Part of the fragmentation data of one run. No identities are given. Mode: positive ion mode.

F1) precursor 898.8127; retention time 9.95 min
| Mass | RA |
| :-: | :-: |
| 551.4991 | 37 |
| 576.4973 | 33 |
| 577.5128 | 38 |
| 578.5118 | 41 |
| 579.5215 | 33 |
| 599.5045 | 302 |
| 600.5074 | 863 |
| 601.5106 | 1000 |
| 602.5248 | 45 |
| 603.5309 | 90 |
| 604.5425 | 84 |
| 863.7369 | 54 |
| 881.7494 | 651 |

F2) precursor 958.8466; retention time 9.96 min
| Mass | RA |
| :-: | :-: |
| 88.1114 | 29 |
| 599.5029 | 35 |
| 613.5203 | 20 |
| 875.7143 | 20 |
| 876.7084 | 1000 |
| 900.6967 | 66 |
| 940.8484 | 21 |
| 941.7625 | 31 |
| 958.8390 | 467 |

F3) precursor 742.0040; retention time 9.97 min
| Mass | RA |
| :-: | :-: |
| 524.4733 | 36 |
| 576.8472 | 43 |
| 577.8522 | 492 |
| 659.9272 | 118 |
| 742.0087 | 1000 |

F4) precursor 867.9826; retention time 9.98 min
| Mass | RA |
| :-: | :-: |
| 88.1140 | 561 |
| 89.1153 | 215 |
| 116.1426 | 1000 |
| 117.1009 | 86 |
| 117.1509 | 192 |
| 523.4677 | 81 |
| 524.4741 | 122 |
| 552.5002 | 167 |
| 563.7913 | 126 |
| 578.5244 | 470 |
| 579.5262 | 797 |
| 580.5289 | 492 |
| 580.5617 | 214 |
| 586.5641 | 43 |
| 594.5007 | 43 |
| 594.5248 | 130 |
| 606.5595 | 87 |
| 608.5704 | 175 |
| 850.7187 | 104 |
| 850.7798 | 311 |

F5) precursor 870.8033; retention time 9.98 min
| Mass | RA |
| :-: | :-: |
| 135.1177 | 22 |
| 149.1333 | 20 |
| 163.1489 | 23 |
| 239.2385 | 26 |
| 243.2113 | 53 |
| 245.2274 | 24 |
| 261.2224 | 161 |
| 263.2385 | 69 |
| 311.2594 | 22 |
| 313.2750 | 68 |
| 317.2491 | 57 |
| 319.2645 | 21 |
| 335.2595 | 22 |
| 337.2751 | 76 |
| 339.2916 | 28 |
| 523.4521 | 35 |
| 547.4749 | 36 |
| 549.4906 | 21 |
| 571.4730 | 352 |
| 573.4873 | 976 |
| 575.5025 | 992 |
| 577.5179 | 46 |
| 597.4871 | 934 |
| 599.5028 | 621 |
| 601.5198 | 163 |
| 625.5208 | 36 |
| 835.7179 | 185 |
| 853.7264 | 1000 |
| 867.9686 | 47 |

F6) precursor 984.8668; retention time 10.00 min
| Mass | RA |
| :-: | :-: |
| 88.1116 | 39 |
| 622.4928 | 52 |
| 685.5801 | 22 |
| 687.5679 | 33 |
| 842.6855 | 24 |
| 899.6897 | 55 |
| 901.7297 | 56 |
| 902.7271 | 1000 |
| 926.7044 | 25 |
| 926.7419 | 38 |
| 967.8049 | 39 |
| 984.8558 | 719 |

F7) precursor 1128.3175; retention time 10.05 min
| Mass | RA |
| :-: | :-: |
| 147.0669 | 6 |
| 207.0318 | 8 |
| 221.0847 | 34 |
| 267.0008 | 7 |
| 281.0526 | 41 |
| 295.1047 | 13 |
| 341.0166 | 25 |
| 355.0702 | 119 |
| 369.1234 | 10 |
| 415.0362 | 10 |
| 429.0883 | 134 |
| 489.0552 | 6 |
| 503.1075 | 45 |
| 577.1277 | 14 |
| 651.1434 | 7 |
| 1111.2864 | 27 |
| 1128.3136 | 1000 |

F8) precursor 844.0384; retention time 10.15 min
| Mass | RA |
| :-: | :-: |
| 184.0788 | 89 |
| 263.2634 | 214 |
| 544.5484 | 1000 |
| 547.4772 | 206 |
| 783.7492 | 246 |
| 825.8315 | 253 |
| 826.7825 | 506 |
| 826.8215 | 63 |

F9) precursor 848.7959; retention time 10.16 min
| Mass | RA |
| :-: | :-: |
| 261.2215 | 30 |
| 262.2250 | 27 |
| 313.2732 | 41 |
| 314.2765 | 38 |
| 524.4756 | 22 |
| 547.4703 | 76 |
| 548.4755 | 177 |
| 549.4796 | 329 |
| 550.4906 | 398 |
| 551.4960 | 518 |
| 552.5057 | 365 |
| 553.5092 | 375 |
| 573.4852 | 200 |
| 574.4899 | 765 |
| 575.4944 | 1000 |
| 576.5062 | 325 |
| 577.5101 | 388 |
| 578.5206 | 69 |
| 579.5243 | 81 |
| 601.5191 | 26 |
| 602.5213 | 106 |
| 603.5259 | 161 |
| 604.5411 | 34 |
| 605.5392 | 43 |
| 813.7214 | 79 |
| 831.7332 | 284 |

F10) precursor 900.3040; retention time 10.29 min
| Mass | RA |
| :-: | :-: |
| 203.1794 | 47 |
| 204.1822 | 20 |
| 269.2278 | 52 |
| 270.2305 | 33 |
| 287.2367 | 83 |
| 288.2398 | 52 |
| 313.2740 | 73 |
| 314.2760 | 40 |
| 339.2908 | 67 |
| 340.2943 | 37 |
| 552.5063 | 30 |
| 575.5050 | 58 |
| 576.5073 | 107 |
| 577.5187 | 554 |
| 578.5226 | 1000 |
| 579.5244 | 188 |
| 599.5044 | 123 |
| 600.5079 | 252 |
| 601.5129 | 78 |
| 602.5247 | 61 |
| 603.5306 | 30 |
| 604.5374 | 35 |
| 625.5127 | 147 |
| 626.5217 | 381 |
| 627.5272 | 71 |
| 864.7554 | 28 |
| 881.8456 | 40 |
| 882.7621 | 288 |
| 883.7646 | 121 |

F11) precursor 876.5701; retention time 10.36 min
| Mass | RA |
| :-: | :-: |
| 263.2359 | 30 |
| 264.2394 | 28 |
| 265.2504 | 25 |
| 575.5013 | 317 |
| 576.5060 | 893 |
| 577.5112 | 1000 |
| 578.5208 | 852 |
| 579.5242 | 705 |
| 601.5175 | 304 |
| 602.5212 | 983 |
| 603.5245 | 930 |
| 604.5350 | 84 |
| 605.5402 | 56 |
| 841.7490 | 49 |
| 858.7574 | 40 |
| 859.7637 | 237 |
| 873.9916 | 24 |

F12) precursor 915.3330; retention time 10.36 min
| Mass | RA |
| :-: | :-: |
| 609.8655 | 54 |
| 610.8726 | 554 |
| 611.8792 | 595 |
| 612.8846 | 366 |
| 613.8896 | 143 |
| 614.8930 | 20 |
| 915.3330 | 1000 |

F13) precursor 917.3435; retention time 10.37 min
| Mass | RA |
| :-: | :-: |
| 611.8790 | 132 |
| 612.8834 | 1000 |
| 613.8909 | 678 |
| 614.8947 | 77 |
| 917.3431 | 889 |

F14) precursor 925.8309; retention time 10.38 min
| Mass | RA |
| :-: | :-: |
| 203.1791 | 74 |
| 204.1827 | 24 |
| 269.2266 | 81 |
| 270.2293 | 33 |
| 287.2376 | 102 |
| 288.2409 | 50 |
| 313.2546 | 50 |
| 314.2583 | 25 |
| 337.2754 | 49 |
| 338.2792 | 31 |
| 339.2898 | 43 |
| 340.2931 | 23 |
| 341.3052 | 77 |
| 342.3091 | 38 |
| 577.5191 | 405 |
| 578.5231 | 610 |
| 602.5213 | 24 |
| 603.5349 | 566 |
| 604.5387 | 1000 |
| 605.5521 | 64 |
| 606.5540 | 115 |
| 623.5034 | 158 |
| 624.5059 | 321 |
| 625.5197 | 121 |
| 626.5239 | 260 |
| 627.5367 | 146 |
| 628.5388 | 295 |
| 651.5341 | 72 |
| 652.5369 | 185 |
| 890.7642 | 52 |
| 908.7785 | 508 |
| 922.8521 | 32 |

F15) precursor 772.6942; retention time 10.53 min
| Mass | RA |
| :-: | :-: |
| 83.0852 | 12 |
| 100.1131 | 254 |
| 184.0713 | 82 |
| 343.1969 | 113 |
| 631.5537 | 46 |
| 772.7019 | 1000 |

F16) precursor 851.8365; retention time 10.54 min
| Mass | RA |
| :-: | :-: |
| 549.4855 | 38 |
| 550.4899 | 63 |
| 551.5026 | 396 |
| 552.5058 | 659 |
| 577.5181 | 552 |
| 578.5208 | 1000 |
| 580.5372 | 34 |
| 606.5526 | 35 |
| 834.7565 | 27 |

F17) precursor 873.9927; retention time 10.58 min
| Mass | RA |
| :-: | :-: |
| 245.2240 | 26 |
| 265.2596 | 22 |
| 369.3505 | 21 |
| 551.5369 | 26 |
| 552.5092 | 56 |
| 573.4896 | 40 |
| 574.4932 | 185 |
| 574.5874 | 74 |
| 574.5994 | 22 |
| 575.5002 | 426 |
| 576.5045 | 1000 |
| 576.6088 | 110 |
| 577.5071 | 107 |
| 578.5203 | 92 |
| 591.5423 | 47 |
| 594.6121 | 47 |
| 599.5002 | 270 |
| 600.5024 | 417 |
| 600.5488 | 23 |
| 601.5093 | 52 |
| 602.5209 | 227 |
| 617.5980 | 21 |
| 617.6348 | 34 |
| 758.5782 | 68 |
| 838.7379 | 24 |
| 856.7379 | 301 |
| 856.8200 | 129 |
| 856.8506 | 172 |
| 870.9622 | 57 |
| 871.0101 | 24 |

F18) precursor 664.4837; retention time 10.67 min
| Mass | RA |
| :-: | :-: |
| 285.2630 | 75 |
| 369.3253 | 28 |
| 369.3520 | 1000 |
| 495.2616 | 33 |
| 496.2593 | 66 |
| 496.2797 | 219 |
| 552.3248 | 334 |
| 552.3452 | 104 |
| 563.4055 | 35 |
| 629.5391 | 185 |
| 664.4908 | 127 |

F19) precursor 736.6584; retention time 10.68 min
| Mass | RA |
| :-: | :-: |
| 70.0673 | 7 |
| 88.0771 | 307 |
| 88.1136 | 105 |
| 116.1451 | 10 |
| 179.0021 | 14 |
| 184.0723 | 7 |
| 369.3438 | 11 |
| 387.0068 | 14 |
| 431.2708 | 19 |
| 433.2599 | 18 |
| 683.5484 | 34 |
| 701.5694 | 63 |
| 701.6008 | 27 |
| 719.5873 | 16 |
| 736.6609 | 1000 |

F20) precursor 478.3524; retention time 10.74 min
| Mass | RA |
| :-: | :-: |
| 88.1140 | 1000 |

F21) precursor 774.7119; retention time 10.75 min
| Mass | RA |
| :-: | :-: |
| 83.0799 | 35 |
| 100.1125 | 358 |
| 184.0705 | 335 |
| 345.2154 | 71 |
| 346.2140 | 95 |
| 370.3561 | 49 |
| 715.4826 | 68 |
| 774.7159 | 1000 |

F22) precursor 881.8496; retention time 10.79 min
| Mass | RA |
| :-: | :-: |
| 551.5032 | 227 |
| 552.5046 | 378 |
| 577.5174 | 94 |
| 578.5186 | 245 |
| 579.5245 | 608 |
| 580.5320 | 600 |
| 581.5376 | 467 |
| 582.5449 | 296 |
| 599.5015 | 33 |
| 605.5469 | 68 |
| 606.5521 | 208 |
| 607.5571 | 755 |
| 608.5652 | 1000 |
| 864.7991 | 37 |

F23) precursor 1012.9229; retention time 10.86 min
| Mass | RA |
| :-: | :-: |
| 100.1128 | 43 |
| 184.0757 | 15 |
| 369.3481 | 34 |
| 370.3533 | 43 |
| 370.3756 | 9 |
| 995.0484 | 15 |
| 1012.9208 | 1000 |

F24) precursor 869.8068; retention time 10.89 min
| Mass | RA |
| :-: | :-: |
| 579.5294 | 145 |
| 580.5375 | 568 |
| 581.5404 | 1000 |
| 582.5430 | 848 |
| 749.5764 | 31 |
| 782.5704 | 72 |

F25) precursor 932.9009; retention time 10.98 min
| Mass | RA |
| :-: | :-: |
| 265.2524 | 21 |
| 575.5016 | 75 |
| 577.5179 | 214 |
| 603.5332 | 589 |
| 605.5486 | 413 |
| 631.5646 | 469 |
| 633.5792 | 1000 |
| 635.5954 | 98 |
| 659.5958 | 300 |
| 661.6107 | 30 |
| 915.8351 | 73 |

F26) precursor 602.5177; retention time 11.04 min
| Mass | RA |
| :-: | :-: |
| 88.0746 | 61 |
| 88.1131 | 250 |
| 525.2139 | 15 |
| 602.5194 | 1000 |

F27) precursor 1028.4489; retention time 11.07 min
| Mass | RA |
| :-: | :-: |
| 355.0748 | 28 |
| 617.9050 | 36 |
| 634.9214 | 361 |
| 634.9392 | 123 |
| 634.9648 | 40 |
| 635.9391 | 1000 |
| 636.9362 | 55 |
| 761.0388 | 94 |

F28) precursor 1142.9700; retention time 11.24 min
| Mass | RA |
| :-: | :-: |
| 369.3523 | 55 |
| 427.3589 | 22 |
| 429.3721 | 1000 |
| 445.3678 | 496 |
| 739.5890 | 22 |
| 1107.9343 | 64 |
| 1125.9379 | 231 |
| 1142.9692 | 519 |

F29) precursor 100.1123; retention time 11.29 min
| Mass | RA |
| :-: | :-: |
| 53.0417 | 33 |
| 55.0576 | 1000 |
| 83.0873 | 751 |
| 100.1136 | 713 |

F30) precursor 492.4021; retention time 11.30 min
| Mass | RA |
| :-: | :-: |
| 88.1134 | 26 |
| 100.1135 | 40 |
| 101.1182 | 24 |
| 102.1290 | 1000 |
| 251.0476 | 42 |
| 307.1093 | 58 |
| 325.2112 | 20 |
| 363.1747 | 141 |
| 411.0963 | 32 |
| 419.2350 | 104 |
| 475.2987 | 169 |
| 492.4041 | 541 |

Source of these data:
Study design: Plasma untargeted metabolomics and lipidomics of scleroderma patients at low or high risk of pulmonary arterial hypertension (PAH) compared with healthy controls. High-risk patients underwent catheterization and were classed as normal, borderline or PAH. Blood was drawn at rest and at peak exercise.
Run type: pooled QC
Method: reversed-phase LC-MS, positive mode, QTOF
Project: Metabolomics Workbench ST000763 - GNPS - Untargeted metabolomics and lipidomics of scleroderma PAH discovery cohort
